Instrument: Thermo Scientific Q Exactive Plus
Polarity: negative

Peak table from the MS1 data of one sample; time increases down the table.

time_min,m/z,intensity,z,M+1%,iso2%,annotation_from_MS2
4.52,407.1726,2.0e6,1,24,3,
4.54,251.1139,1.5e6,1,10,-,
4.56,227.1404,4.7e6,1,12,-,C11H19N2O3-
4.56,181.0509,1.0e6,1,9,-,
4.74,520.2515,1.4e6,1,25,5,
4.79,129.0558,2.1e6,-,-,-,
4.81,229.1559,1.1e6,1,11,-,C11H21N2O3-
4.87,227.1041,1.5e6,1,10,-,
4.90,209.0934,3.6e6,1,11,-,C10H13N2O3-
4.91,391.2089,1.2e6,-,-,-,
4.91,181.0509,1.0e6,1,9,-,
4.98,129.0558,6.6e6,1,6,1,
5.08,145.0507,1.8e6,1,6,1,
5.12,460.2302,1.8e6,1,23,4,C20H34N3O9-
5.13,295.1401,1.5e6,1,12,2,
5.27,161.0820,2.9e6,1,7,1,C7H13O4-
5.28,287.1614,1.0e6,1,13,-,
5.29,243.1715,1.5e6,1,12,1,
5.33,206.0459,5.6e6,1,12,1,
5.36,567.2770,2.5e6,1,28,6,
5.38,181.0508,2.4e6,-,-,-,
5.43,181.0508,6.2e6,1,9,1,
5.46,405.2243,6.3e6,1,20,-,
5.47,245.0127,1.0e6,1,9,5,C9H9O6S-
5.48,129.0558,7.3e6,1,6,1,
5.54,165.0194,2.6e6,-,-,-,
5.59,268.1352,3.7e6,1,14,1,
5.59,339.1662,1.7e6,1,16,2,
5.64,223.1090,4.2e6,1,11,1,
5.64,263.1039,1.4e6,1,13,1,
5.67,165.0194,1.1e7,1,9,1,
5.67,305.0702,3.4e6,1,13,4,
5.67,121.0295,1.9e6,1,6,-,
5.67,301.1771,1.5e6,1,14,2,
5.70,229.0984,2.0e6,1,14,1,
5.71,243.1716,1.4e6,1,12,-,
5.91,429.2068,9.8e5,1,23,-,
5.96,301.1771,3.7e6,1,14,2,
5.97,383.1924,1.6e6,1,18,3,
5.97,107.0503,1.0e6,1,7,-,
5.99,285.1709,6.9e6,1,16,2,
5.99,131.0714,3.3e6,-,-,-,
6.01,243.1716,1.1e6,1,12,-,
6.05,131.0714,6.2e6,-,-,-,
6.13,131.0714,1.3e7,1,6,1,
6.13,121.0296,1.1e6,1,7,-,
6.20,131.0714,8.9e6,-,-,-,
6.20,300.1356,1.1e6,1,17,-,
6.31,427.2186,1.4e6,1,18,4,
6.37,190.0512,1.3e6,1,10,-,
6.41,159.0665,1.5e6,-,-,-,
6.42,187.0073,1.4e6,1,7,4,
6.52,225.1135,3.2e6,1,13,1,
6.54,172.0981,1.0e6,1,8,-,
6.54,159.0664,5.0e6,1,7,1,
6.62,471.2450,1.1e6,1,22,5,
6.64,403.2088,1.6e6,1,19,4,
6.66,209.0458,2.7e6,1,11,1,
6.72,520.2515,1.1e6,1,25,5,
6.86,241.1085,1.1e6,1,13,1,
6.88,515.2714,1.3e6,1,23,4,
6.89,321.1459,2.9e6,1,17,2,
6.92,173.0820,1.4e6,1,9,-,
6.93,165.0558,2.0e7,-,-,-,
6.98,195.0664,2.9e6,1,11,-,
7.00,165.0557,3.0e7,-,-,-,C9H9O3-
7.04,166.0590,5.0e6,-,-,-,
7.08,597.1822,1.5e6,1,27,8,
7.08,165.0556,1.2e8,1,10,-,C9H9O3-
7.08,331.1187,1.4e7,1,19,3,
7.08,211.0612,1.3e7,1,11,1,C10H11O5-
7.08,121.0658,8.8e6,1,8,-,
7.08,119.0501,4.1e6,1,7,-,
7.08,353.1006,2.1e6,1,20,3,
7.12,559.2970,1.2e6,1,27,6,
7.28,193.0508,1.4e6,1,11,-,
7.29,245.0934,2.6e6,1,14,1,
7.61,723.4024,1.0e6,1,35,8,
7.62,415.2024,1.3e6,1,18,4,C18H31N4O5S-
7.64,186.1138,1.4e6,1,10,-,
7.72,209.0458,1.9e6,1,12,1,
7.73,267.0912,1.2e6,1,10,4,
7.79,767.4516,1.2e6,1,38,9,
7.83,422.1762,1.2e6,1,21,3,
7.95,144.0456,1.6e6,1,9,-,
7.95,811.4788,1.3e6,1,38,11,
7.96,422.1760,1.2e6,1,20,3,
8.00,1152.5685,1.9e6,1,60,23,
8.04,283.0680,1.5e6,1,6,7,
8.11,855.5314,1.4e6,1,41,12,
8.15,325.1662,1.3e6,1,18,3,
8.23,187.0978,6.5e6,1,10,1,
8.25,899.5604,1.2e6,1,44,15,
8.39,943.5711,1.2e6,1,46,14,
8.41,445.1907,1.1e6,1,23,-,C21H33O8S-
8.43,243.1242,1.8e6,1,12,1,
8.51,987.5994,1.1e6,1,50,15,
8.70,413.2011,1.4e6,1,24,3,
8.74,199.0981,1.3e6,1,11,-,
8.75,317.1513,5.8e6,1,18,2,
